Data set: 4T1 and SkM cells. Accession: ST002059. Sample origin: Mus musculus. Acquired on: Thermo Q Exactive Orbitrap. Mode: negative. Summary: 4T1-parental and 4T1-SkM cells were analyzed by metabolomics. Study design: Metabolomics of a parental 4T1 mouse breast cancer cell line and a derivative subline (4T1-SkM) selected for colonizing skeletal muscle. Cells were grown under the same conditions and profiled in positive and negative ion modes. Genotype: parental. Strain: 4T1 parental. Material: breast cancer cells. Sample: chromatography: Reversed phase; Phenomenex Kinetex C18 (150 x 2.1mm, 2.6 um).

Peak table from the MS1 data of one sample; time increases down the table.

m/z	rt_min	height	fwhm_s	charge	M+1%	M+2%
150.055	4.38	4.0e3	6	-	-	-
149.054	4.38	3.4e3	6	-	-	-
209.067	4.39	4.2e3	10	-	-	-
240.859	4.39	3.6e3	10	-	-	-
236.861	4.40	4.8e3	3	-	-	-
144.074	4.40	4.6e3	14	-	-	-
138.986	4.40	3.7e3	5	-	-	-
114.979	4.40	3.4e3	5	-	-	-
189.888	4.40	3.4e3	4	-	-	-
259.853	4.40	3.1e3	5	-	-	-
175.946	4.41	5.2e3	14	-	-	-
174.961	4.41	4.6e3	17	-	-	-
227.165	4.41	3.1e3	4	-	-	-
140.070	4.42	3.7e3	4	-	-	-
136.014	4.43	4.4e3	6	-	-	-
156.943	4.43	3.6e3	10	-	-	-
138.055	4.43	3.0e3	4	-	-	-
83.000	4.45	4.3e3	8	-	-	-
112.954	4.45	3.4e3	6	-	-	-
336.796	4.46	4.4e3	29	-	-	-
125.023	4.46	3.8e3	7	-	-	-
377.005	4.46	3.2e3	8	-	-	-
154.935	4.46	3.1e3	4	-	-	-
138.018	4.47	5.3e3	9	-	-	-
116.958	4.48	4.8e3	12	-	-	-
250.867	4.48	4.3e3	17	-	-	-
144.110	4.48	3.8e3	14	-	-	-
172.097	4.48	3.4e3	3	-	-	-
123.008	4.49	4.5e3	15	-	-	-
262.819	4.49	4.3e3	17	-	-	-
143.914	4.49	4.2e3	18	-	-	-
76.957	4.49	4.2e3	13	-	-	-
162.030	4.49	3.8e3	7	-	-	-
111.038	4.49	3.3e3	3	-	-	-
188.887	4.50	6.4e3	27	-	-	-
142.061	4.50	5.3e3	5	-	-	-
212.960	4.50	5.0e3	18	-	-	-
109.003	4.50	4.1e3	8	-	-	-
116.078	4.50	4.0e3	9	-	-	-
165.077	4.50	3.3e3	6	-	-	-
183.934	4.51	3.8e3	11	-	-	-
178.941	4.51	3.5e3	11	-	-	-
135.038	4.51	3.1e3	5	-	-	-
253.866	4.52	3.8e3	6	-	-	-
118.941	4.52	3.6e3	4	-	-	-
172.027	4.52	3.6e3	9	-	-	-
133.024	4.52	3.6e3	11	-	-	-
129.018	4.53	4.7e3	8	-	-	-
180.951	4.53	3.9e3	5	-	-	-
102.063	4.53	3.6e3	5	-	-	-
153.055	4.53	3.4e3	2	-	-	-
126.018	4.54	7.6e3	31	-	-	-
161.011	4.54	3.9e3	4	-	-	-
208.934	4.54	3.9e3	12	-	-	-
147.040	4.55	4.4e3	4	-	-	-
211.133	4.55	3.5e3	10	-	-	-
163.039	4.55	3.3e3	8	-	-	-
241.181	4.55	3.8e3	4	-	-	-
104.953	4.56	3.9e3	13	-	-	-
150.055	4.56	3.8e3	12	-	-	-
75.018	4.56	3.3e3	4	-	-	-
216.013	4.57	4.2e3	4	-	-	-
116.078	4.57	3.9e3	4	-	-	-
343.140	4.57	3.5e3	12	-	-	-
208.072	4.58	3.9e3	9	-	-	-
172.142	4.58	3.9e3	9	-	-	-
154.935	4.58	2.9e3	3	-	-	-
295.831	4.59	4.2e3	4	-	-	-
173.046	4.60	5.1e3	9	-	-	-
274.906	4.60	4.1e3	5	-	-	-
176.046	4.60	3.5e3	6	-	-	-
123.030	4.60	3.5e3	5	-	-	-
200.944	4.60	3.5e3	2	-	-	-
259.853	4.60	3.3e3	4	-	-	-
164.034	4.60	3.1e3	6	-	-	-
129.017	4.61	3.7e3	11	-	-	-
185.056	4.61	3.5e3	11	-	-	-
156.943	4.61	3.2e3	10	-	-	-
120.037	4.62	5.5e3	5	-	-	-
154.086	4.62	4.4e3	5	-	-	-
365.218	4.62	3.6e3	7	-	-	-
140.071	4.62	4.5e3	27	-	-	-
89.034	4.62	3.8e3	5	-	-	-
92.973	4.63	3.7e3	21	-	-	-
218.852	4.63	3.3e3	11	-	-	-
165.077	4.63	2.9e3	4	-	-	-
135.066	4.63	2.9e3	5	-	-	-
183.077	4.63	2.9e3	3	-	-	-
342.798	4.64	4.3e3	22	-	-	-
258.868	4.64	3.4e3	12	-	-	-
100.998	4.65	4.8e3	9	-	-	-
138.018	4.65	4.4e3	8	-	-	-
391.021	4.65	3.2e3	6	-	-	-
162.030	4.65	3.2e3	5	-	-	-
233.154	4.66	4.4e3	12	-	-	-
197.118	4.66	4.3e3	11	-	-	-
253.866	4.66	3.9e3	17	-	-	-
168.102	4.66	3.7e3	18	-	-	-
178.941	4.66	3.6e3	4	-	-	-
246.960	4.66	3.4e3	8	-	-	-
